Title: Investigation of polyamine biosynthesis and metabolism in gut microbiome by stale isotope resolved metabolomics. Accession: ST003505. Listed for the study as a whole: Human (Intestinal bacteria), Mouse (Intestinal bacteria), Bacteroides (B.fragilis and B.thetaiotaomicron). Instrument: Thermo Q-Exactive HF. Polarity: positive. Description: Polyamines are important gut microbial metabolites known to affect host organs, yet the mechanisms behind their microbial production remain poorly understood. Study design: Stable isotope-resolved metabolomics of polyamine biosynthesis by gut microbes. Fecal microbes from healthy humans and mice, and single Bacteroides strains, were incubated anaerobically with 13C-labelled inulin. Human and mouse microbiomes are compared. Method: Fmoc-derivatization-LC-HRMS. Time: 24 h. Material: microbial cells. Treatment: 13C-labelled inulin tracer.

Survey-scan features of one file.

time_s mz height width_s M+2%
426 114.0915 2.8e6 4 -
426 88.1125 1.3e6 39 -
427 79.0548 1.8e6 5 -
427 389.1885 8.4e5 4 -
427 88.0761 6.0e5 27 -
427 130.1544 1.3e6 7 -
427 425.1699 5.0e5 6 -
427 134.0446 1.7e6 2 -
427 148.0424 7.2e5 5 -
428 104.0497 2.8e6 2 -
428 149.0595 7.9e5 7 -
428 400.1856 1.4e6 9 -
428 83.0860 7.1e5 61 -
428 484.2070 5.3e5 6 -
428 377.1100 2.0e6 5 -
428 200.2370 7.0e5 5 -
429 130.1541 1.2e6 8 -
429 81.0704 2.3e6 9 -
429 104.0497 2.3e6 1 -
429 132.0563 5.1e5 2 -
430 114.0915 2.9e6 4 -
430 134.0631 1.0e6 2 -
430 356.1122 2.7e6 7 -
430 178.0344 1.5e6 7 -
430 116.0343 5.2e5 4 -
431 114.0914 2.8e6 3 -
431 87.0809 9.4e5 30 -
431 129.1274 8.4e5 33 -
431 116.0343 5.3e5 3 -
431 434.2067 2.0e6 5 -
431 288.2761 9.1e5 6 -
431 149.0595 7.9e5 7 -
431 97.0651 5.9e5 81 -
432 411.1906 2.2e6 6 -
432 134.0631 1.7e6 5 -
432 413.1974 1.6e6 6 10
432 421.1636 1.4e6 6 -
432 419.1569 1.3e6 7 -
432 373.1382 1.3e6 7 -
432 118.0652 1.1e6 14 -
432 159.0762 1.0e6 5 -
432 196.0634 7.1e5 7 -
432 177.1142 7.1e5 7 -
432 374.1412 2.4e6 6 -
432 387.1542 1.8e6 6 14
432 201.0867 1.4e6 6 -
432 175.1075 8.2e5 10 -
432 287.2769 5.3e5 6 -
432 326.1380 3.1e6 6 -
432 203.0933 1.7e6 6 -
432 178.0774 1.5e6 7 -
432 80.0500 1.3e6 18 -
432 354.1804 9.7e5 7 -
432 241.1330 7.2e5 7 -
432 281.0410 6.8e5 7 -
432 269.2057 6.4e5 6 -
433 152.0736 2.2e6 7 -
433 84.0449 1.9e6 6 9
433 283.2029 1.0e6 6 -
433 286.2129 6.3e5 5 -
433 115.0867 6.2e5 6 -
433 392.1096 3.2e6 7 11
433 81.0704 2.1e6 2 -
433 102.0552 1.1e6 7 -
433 267.1990 9.8e5 6 -
433 265.1923 6.5e5 6 -
433 332.3152 2.3e6 5 -
433 136.0214 2.1e6 8 -
433 285.2096 1.5e6 6 -
433 287.2162 1.0e6 6 -
433 408.0839 6.4e5 7 -
433 266.1170 6.3e5 6 -
433 214.2525 5.8e5 9 -
433 174.0395 5.7e5 7 -
433 444.2396 5.0e5 7 -
434 284.2062 6.7e5 5 -
434 145.1221 5.4e5 404 -
434 95.0859 7.6e5 51 -
435 195.0801 1.3e6 7 -
435 459.1212 1.2e6 6 -
435 415.1855 6.1e5 8 17
435 149.0595 6.6e5 4 -
436 130.1537 1.2e6 4 -
436 491.0933 5.8e5 7 -
436 130.1648 1.4e6 1 -
437 136.0213 1.8e6 3 -
437 416.1543 1.3e6 6 -
437 505.1090 7.4e5 6 7
437 149.0446 5.8e5 2 -
438 81.0704 2.2e6 3 -
438 205.1431 3.0e6 21 -
438 130.1991 5.1e5 4 -
438 247.0877 5.3e5 6 -
439 200.2370 5.4e5 7 -
439 114.0915 3.0e6 11 -
439 130.1542 1.5e6 5 -
439 130.1194 5.4e5 2 -
440 81.0704 2.1e6 2 -
440 104.0497 3.0e6 2 -
440 130.1543 1.3e6 5 -
440 121.1012 8.0e5 90 -
441 101.0964 1.5e6 6 -
441 130.1988 5.1e5 4 -
442 81.0704 2.1e6 3 -
442 193.0645 7.2e5 5 -
442 268.2630 6.7e5 5 -
442 104.0497 2.6e6 2 -
442 87.0445 2.1e6 6 -
442 163.0751 7.2e5 7 -
443 89.0601 2.9e6 4 -
443 130.1541 1.5e6 7 -
443 343.2949 8.9e5 5 -
443 258.2787 8.0e5 5 -
444 397.1752 9.2e5 6 -
444 226.1798 7.1e5 5 -
444 180.1744 1.3e6 5 -
444 448.2224 1.4e6 5 3
444 226.1990 9.0e5 5 -
444 208.1693 5.4e5 5 -
445 364.1148 1.4e6 7 -
445 343.1364 1.3e6 7 -
445 387.1907 5.6e5 6 -
445 89.0601 3.1e6 3 -
445 101.0964 1.5e6 6 -
446 114.0915 2.7e6 3 -
446 104.0497 2.5e6 2 -
446 298.1433 1.2e6 6 -
446 130.1988 5.1e5 3 -
446 136.0214 1.9e6 8 -
446 102.0552 1.0e6 6 -
447 164.0551 2.7e6 6 -
447 417.2108 5.8e5 5 -
447 435.1794 2.2e6 6 10
447 217.1091 2.1e6 6 -
447 433.1728 1.7e6 6 -
447 102.1280 1.6e6 2 -
447 458.2553 1.4e6 7 10
447 215.1023 1.4e6 6 -
447 266.1171 9.7e5 6 -
447 456.2487 9.0e5 8 -
447 118.0863 7.7e5 43 -
447 128.0706 6.3e5 8 -
448 191.1298 1.5e6 6 -
448 189.1231 1.1e6 6 -
448 173.0919 6.8e5 7 -
448 416.2075 5.6e5 6 -
449 130.1540 1.5e6 10 -
449 149.0447 5.7e5 3 -
449 284.1277 1.2e6 6 -
449 85.0653 9.3e5 11 -
450 395.1595 2.3e6 6 -
450 272.2216 8.5e5 5 -
450 106.0501 6.9e5 3 -
450 89.0601 3.1e6 7 -
450 175.1480 1.0e6 10 -
450 211.1689 8.7e5 11 -
451 383.1594 8.0e5 5 -
451 358.1291 5.4e5 5 -
451 130.1665 5.3e5 2 -
452 114.0915 3.1e6 5 -
452 91.0394 1.7e6 8 -
452 590.3004 1.9e6 5 -
452 193.1585 1.4e6 10 -
452 396.1630 5.2e5 7 -
452 81.0704 2.3e6 22 -
453 130.1544 1.5e6 13 -
453 132.1655 7.0e5 101 -
453 592.3070 1.3e6 5 -
453 114.0915 2.9e6 17 -
454 337.1540 3.0e6 6 -
454 78.0191 1.4e6 1 -
454 181.1219 7.4e5 6 -
454 116.0527 1.9e6 51 -
454 88.0761 5.2e5 8 -
455 134.0445 2.2e6 1 -
455 298.1069 7.5e5 4 -
455 338.1573 7.2e5 5 -
455 733.1990 1.1e6 5 -
455 346.3307 7.9e5 5 -
455 416.1154 1.9e6 5 -
455 194.0478 1.3e6 6 -
455 115.1118 1.2e6 143 -
455 406.0770 6.1e5 10 -
455 143.1065 5.3e5 128 -
456 315.1332 1.0e6 3 -
456 120.0291 9.1e5 3 -
457 109.1014 7.3e5 81 -
457 111.1170 5.3e5 2 -
458 258.2787 1.6e6 6 -
458 179.0733 2.5e6 6 -
458 552.6385 8.8e5 8 -
458 373.1705 5.6e5 3 -
458 128.1433 5.4e5 1 -
459 89.0601 3.2e6 16 -
459 179.0713 2.0e6 3 -
459 355.9341 7.0e5 2 -
459 180.0386 1.3e6 8 -
459 213.1099 8.9e5 7 -
459 337.1999 8.2e5 1 -
459 182.0952 7.2e5 3 -
459 178.0262 7.1e5 4 -
459 225.0426 6.5e5 2 -
459 136.0214 2.0e6 37 -
459 447.3462 1.0e6 10 -
459 152.0615 8.2e5 5 -
460 79.0548 1.9e6 32 -
460 257.0995 1.9e6 7 -
460 729.2465 1.3e6 8 -
460 409.1750 8.6e5 1 -
460 353.1853 6.0e5 4 -
460 195.0800 3.2e6 6 -
460 294.1120 2.5e6 8 -
460 177.0699 1.7e6 7 -
460 118.0652 1.3e6 5 -
460 380.1001 1.1e6 3 -
460 395.0713 1.1e6 9 -
460 604.3069 1.0e6 5 -
460 167.0851 9.9e5 6 -
460 300.0612 7.4e5 4 -
461 165.0696 3.1e6 7 -
461 160.0238 1.5e6 7 -
461 176.0616 1.4e6 6 -
461 91.9871 1.0e6 2 -
461 228.2681 6.8e5 2 -
461 89.0271 7.7e5 5 -
461 387.1542 2.5e6 7 -
461 180.0805 1.9e6 4 -
461 482.2278 1.7e6 5 -
461 130.1540 1.2e6 5 -
461 611.2010 1.2e6 4 -
461 178.8212 8.5e5 2 -
461 79.0224 7.6e5 4 -
461 318.2996 6.5e5 3 -
462 603.3037 9.3e5 4 -
462 602.3001 1.3e6 4 -
462 180.1014 2.0e6 7 -
463 179.1511 1.8e6 5 -
463 443.1593 9.3e5 3 -
463 91.0394 1.8e6 38 -
463 314.1287 6.8e5 2 -
463 483.2310 6.3e5 6 -
463 553.6414 5.4e5 2 -
463 468.2123 9.9e5 2 -
463 121.1012 9.6e5 12 -
463 91.9873 7.1e5 3 -
463 179.1118 5.7e5 2 -
463 182.0679 5.4e5 2 -
464 207.1224 1.2e6 7 -
464 109.1013 7.4e5 2 -
464 403.1762 6.5e5 7 -
464 498.2229 6.0e5 4 -
464 199.1801 5.2e5 3 -
464 180.0819 9.8e5 2 -
464 171.1014 7.2e5 5 -
464 97.1015 6.9e5 15 -
464 149.0447 6.4e5 33 -
464 98.0240 6.2e5 5 -
464 355.2106 7.5e5 2 -
465 450.2377 7.7e5 3 -
465 130.1193 5.0e5 3 -
465 101.0964 1.7e6 18 -
465 130.1538 1.4e6 4 -
465 268.1326 1.2e6 6 -
465 445.1596 8.4e5 8 -
465 131.1648 7.1e5 13 -
465 189.1119 5.8e5 3 -
465 133.1010 5.3e5 8 -
466 209.0958 2.2e6 6 -
466 253.0855 9.3e5 7 -
466 102.0916 8.4e5 26 -
466 734.2022 5.5e5 4 -
466 153.0908 5.1e5 9 -
466 372.1005 7.7e5 51 -
467 733.1990 1.2e6 5 -
467 179.0194 5.9e5 4 -
467 130.1986 5.7e5 5 -
468 80.0500 1.4e6 13 -
468 334.1043 1.3e6 6 -
468 130.1539 1.4e6 6 -
468 224.0624 6.4e5 46 -
469 357.1800 1.1e6 7 -
470 114.0914 2.7e6 2 -
470 449.1951 1.0e6 3 13
470 225.1958 5.8e5 7 -
470 409.1750 1.6e6 6 -
470 300.2893 1.2e6 6 -
470 447.1883 8.0e5 4 -
470 130.1192 5.6e5 2 -
471 427.2131 3.2e6 6 8
471 425.2063 2.4e6 5 -
471 494.2279 1.1e6 6 -
471 282.2787 9.2e5 5 -
471 131.1560 8.4e5 9 -
471 516.2098 5.9e5 3 -
471 457.1727 5.7e5 9 -
471 501.2017 5.6e5 6 -
471 114.0915 2.9e6 2 -
471 130.1548 1.4e6 2 -
471 231.1246 5.5e5 5 -
472 130.1541 1.7e6 14 -
472 435.1908 2.7e6 7 -
472 130.1989 5.7e5 4 -
473 89.0601 3.2e6 3 -
473 300.2165 1.2e6 6 -
473 436.1943 7.9e5 7 -
474 114.0915 3.0e6 2 -
474 195.1378 2.1e6 5 -
474 151.1479 5.5e5 6 -
474 172.1694 3.0e6 6 -
474 272.1851 3.0e6 5 -
474 130.1191 5.7e5 3 -
474 97.0651 5.5e5 36 -
474 214.0892 1.3e6 461 -
475 326.1380 1.8e6 7 -
475 441.2013 6.6e5 6 -
475 104.0708 6.4e5 6 -
475 148.0602 6.6e5 6 -
476 348.1199 2.1e6 4 -
476 88.0761 5.6e5 44 -
476 86.0605 6.1e5 5 -
476 130.1990 5.9e5 4 -
477 356.1484 6.7e5 6 -
477 316.3397 5.5e5 5 -
477 130.1191 5.5e5 3 -
477 302.2685 5.5e5 7 -
477 104.0497 3.2e6 2 -
477 89.0601 3.0e6 3 -
477 79.0548 1.9e6 9 -
477 139.1116 1.7e6 44 -
477 101.0964 1.6e6 22 -
477 85.0653 9.9e5 31 -
478 87.0809 9.1e5 41 -
478 179.0217 1.5e6 4 -
478 479.1956 6.0e5 4 -
478 240.1014 2.7e6 6 -
478 257.1279 2.0e6 6 -
478 123.0441 1.7e6 7 -
478 397.1751 1.6e6 6 -
478 226.0706 1.4e6 6 -
478 147.0439 9.6e5 6 -
478 180.0817 6.0e5 2 -
478 373.0978 5.4e5 19 -
479 171.1125 2.1e6 6 -
479 173.1193 1.9e6 6 -
479 360.3465 1.1e6 5 -
479 421.1750 1.1e6 6 -
479 165.0910 6.9e5 8 -
479 129.1021 6.2e5 5 -
479 123.1169 5.4e5 36 -
479 259.0750 5.3e5 3 -
479 147.1400 5.1e5 5 -
479 90.0554 2.6e6 1 -
479 419.1569 9.1e5 6 -
479 373.3028 8.4e5 10 -
479 180.0966 7.1e5 4 -
479 121.0648 5.1e5 47 -
479 360.1588 7.1e5 5 -
480 368.2044 2.6e6 6 -
480 183.0841 1.4e6 5 -
480 119.0492 1.2e6 6 -
480 121.1012 7.8e5 39 -
480 130.1991 5.7e5 4 -
480 280.1620 7.3e5 49 -
480 145.1333 7.1e5 5 -
480 301.0579 5.3e5 15 -
480 426.1304 1.7e6 6 -
480 448.0876 1.1e6 5 -
480 180.0650 7.8e5 2 -
480 191.0851 5.6e5 7 -
481 295.2870 1.8e6 6 -
481 182.0680 5.3e5 10 -
481 214.1221 1.9e6 6 -
481 224.1276 8.4e5 29 -
482 179.1005 6.3e5 3 -
482 130.1544 1.6e6 13 -
482 108.0527 1.0e6 64 -
482 226.0197 8.8e5 5 -
482 405.1874 7.4e5 4 -
482 137.0596 6.4e5 47 -
483 315.1332 1.6e6 7 -
483 302.3048 1.2e6 6 -
483 127.1118 9.2e5 52 -
483 179.1505 8.1e5 4 -
483 120.0291 6.2e5 6 -
483 88.0398 5.1e5 6 -
483 350.0782 2.2e6 6 -
483 268.1326 5.8e5 5 -
484 304.2993 3.1e6 6 -
484 217.1066 6.9e5 6 -
484 130.1987 6.0e5 12 -
484 81.0704 2.3e6 15 -
484 179.0779 1.6e6 3 -
485 114.0915 3.1e6 3 -
485 357.1802 1.8e6 7 -
485 343.1646 6.6e5 5 -
485 130.1203 5.9e5 3 -
485 130.1542 1.6e6 5 -
485 441.2013 1.0e6 8 -
486 256.2993 6.9e5 7 -
486 495.1189 1.4e6 5 -
